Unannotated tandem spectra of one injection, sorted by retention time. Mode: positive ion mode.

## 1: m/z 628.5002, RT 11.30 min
No.;Product m/z;norm. int.
1;83.0860;44
2;85.1014;181
3;87.0442;45
4;89.0600;1000
5;117.0913;76
6;133.0862;589
7;177.1127;164
8;285.2798;48
9;611.4788;77

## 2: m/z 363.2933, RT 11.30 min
No.;Product m/z;norm. int.
1;77.0058;90
2;93.0006;84
3;139.0426;1000
4;251.1683;224

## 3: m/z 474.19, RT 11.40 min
No.;Product m/z;norm. int.
1;115.9643;1000
2;133.9748;384
3;155.9957;207
4;181.0524;228
5;183.0681;182
6;213.9318;438
7;231.9425;272
8;269.1410;194
9;387.1355;289
10;405.1458;364

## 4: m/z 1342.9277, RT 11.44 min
No.;Product m/z;norm. int.
1;327.0788;56
2;383.1419;213
3;439.2040;490
4;495.2666;1000
5;551.3292;579
6;607.3925;602
7;663.4551;697

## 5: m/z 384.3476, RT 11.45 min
No.;Product m/z;norm. int.
1;81.0701;181
2;83.0858;268
3;95.0856;215
4;97.1013;291
5;109.1013;155
6;121.1015;134
7;135.1171;194
8;303.3045;230
9;321.3160;300
10;338.3421;1000

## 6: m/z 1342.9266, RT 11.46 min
No.;Product m/z;norm. int.
1;327.0786;53
2;383.1430;188
3;439.2042;453
4;495.2668;1000
5;551.3297;568
6;607.3919;502
7;663.4558;498

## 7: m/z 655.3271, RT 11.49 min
No.;Product m/z;norm. int.
1;142.9388;309
2;339.1585;1000
3;655.3272;178

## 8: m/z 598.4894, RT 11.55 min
No.;Product m/z;norm. int.
1;83.0858;51
2;85.1014;160
3;89.0599;1000
4;97.1014;75
5;117.0912;65
6;133.0862;597
7;177.1126;197
8;299.2943;73
9;371.2276;68
10;581.4628;87

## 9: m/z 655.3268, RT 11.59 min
No.;Product m/z;norm. int.
1;142.9388;318
2;339.1585;1000
3;655.3271;171

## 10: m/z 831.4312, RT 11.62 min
No.;Product m/z;norm. int.
1;228.9767;20
2;270.9870;135
3;273.1826;28
4;286.9821;22
5;288.9962;29
6;321.1797;29
7;329.0276;206
8;555.2216;313
9;603.2230;266
10;831.4325;1000

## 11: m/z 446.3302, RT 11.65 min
No.;Product m/z;norm. int.
1;83.0858;207
2;85.1013;248
3;89.0059;211
4;97.1013;433
5;104.0165;179
6;105.0007;1000
7;107.0163;138
8;111.1171;199
9;122.0274;260
10;429.3051;115

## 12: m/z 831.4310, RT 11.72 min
No.;Product m/z;norm. int.
1;198.9654;17
2;270.9867;154
3;273.1813;44
4;286.9806;18
5;321.1806;59
6;329.0276;192
7;555.2225;272
8;603.2222;283
9;603.3171;12
10;831.4316;1000

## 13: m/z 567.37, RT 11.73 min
No.;Product m/z;norm. int.
1;90.9768;500
2;158.9645;639
3;226.9522;1000
4;277.1776;781
5;327.1612;314
6;362.9268;52
7;567.3678;158

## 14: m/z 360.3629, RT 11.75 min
No.;Product m/z;norm. int.
1;91.0544;358
2;268.3002;232
3;360.3636;1000

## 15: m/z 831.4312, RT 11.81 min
No.;Product m/z;norm. int.
1;198.9651;18
2;270.9856;120
3;273.1815;29
4;286.9788;16
5;321.1808;22
6;329.0280;193
7;539.6348;14
8;555.2235;269
9;603.2214;256
10;831.4313;1000

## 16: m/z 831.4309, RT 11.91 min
No.;Product m/z;norm. int.
1;138.1078;13
2;269.7615;15
3;270.9857;109
4;273.1806;18
5;317.0533;15
6;329.0279;151
7;555.2226;240
8;603.2214;228
9;724.1654;20
10;831.4321;1000

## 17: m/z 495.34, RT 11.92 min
No.;Product m/z;norm. int.
1;105.0533;6
2;271.3185;11
3;472.1163;9
4;495.3410;1000

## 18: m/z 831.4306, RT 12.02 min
No.;Product m/z;norm. int.
1;270.9865;92
2;288.9976;31
3;295.6758;23
4;321.1788;28
5;329.0279;224
6;400.3651;25
7;477.1078;23
8;555.2220;268
9;603.2228;217
10;831.4316;1000

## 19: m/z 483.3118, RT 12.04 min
No.;Product m/z;norm. int.
1;159.0089;1000
2;347.2930;90
3;397.2751;665
4;483.3115;789

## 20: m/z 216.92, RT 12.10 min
No.;Product m/z;norm. int.
1;80.9481;1000
2;90.9768;263

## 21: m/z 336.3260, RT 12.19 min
No.;Product m/z;norm. int.
1;81.0701;908
2;83.0858;577
3;90.9768;336
4;95.0857;1000
5;97.1013;510
6;109.1013;707
7;121.1013;340
8;123.1170;383
9;301.2887;462
10;319.2997;740

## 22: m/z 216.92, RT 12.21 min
No.;Product m/z;norm. int.
1;80.9481;1000
2;90.9768;284

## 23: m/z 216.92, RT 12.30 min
No.;Product m/z;norm. int.
1;80.9481;1000
2;90.9767;281

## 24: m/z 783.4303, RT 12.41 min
No.;Product m/z;norm. int.
1;270.9871;125
2;273.1806;87
3;288.9964;23
4;329.0285;162
5;540.0374;26
6;555.2221;554
7;783.4315;1000

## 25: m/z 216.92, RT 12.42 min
No.;Product m/z;norm. int.
1;80.9481;1000
2;90.9768;285

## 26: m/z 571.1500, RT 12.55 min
No.;Product m/z;norm. int.
1;90.9767;56
2;142.9387;205
3;367.1896;1000
4;435.1765;215
5;494.4934;65

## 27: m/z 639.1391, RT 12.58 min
No.;Product m/z;norm. int.
1;90.9768;162
2;142.9388;173
3;158.9645;91
4;226.9522;45
5;367.1896;1000
6;435.1769;233
7;503.1652;67

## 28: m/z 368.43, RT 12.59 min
No.;Product m/z;norm. int.
1;142.9388;158
2;368.4258;1000

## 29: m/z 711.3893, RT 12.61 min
No.;Product m/z;norm. int.
1;142.9388;377
2;367.1896;1000
3;711.3892;204

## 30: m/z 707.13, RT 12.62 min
No.;Product m/z;norm. int.
1;90.9767;119
2;142.9387;162
3;158.9647;69
4;226.9522;62
5;367.1896;1000
6;368.1922;70
7;435.1770;282
8;503.1638;228

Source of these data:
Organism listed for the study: Pseudonitzschia
Instrument: Q-Exactive
Material: coastal seawater dissolved organic matter
Setting: coastal seawater site
Extract: unfiltered
Title: Pseudonitzschia Metabolomes
Keywords: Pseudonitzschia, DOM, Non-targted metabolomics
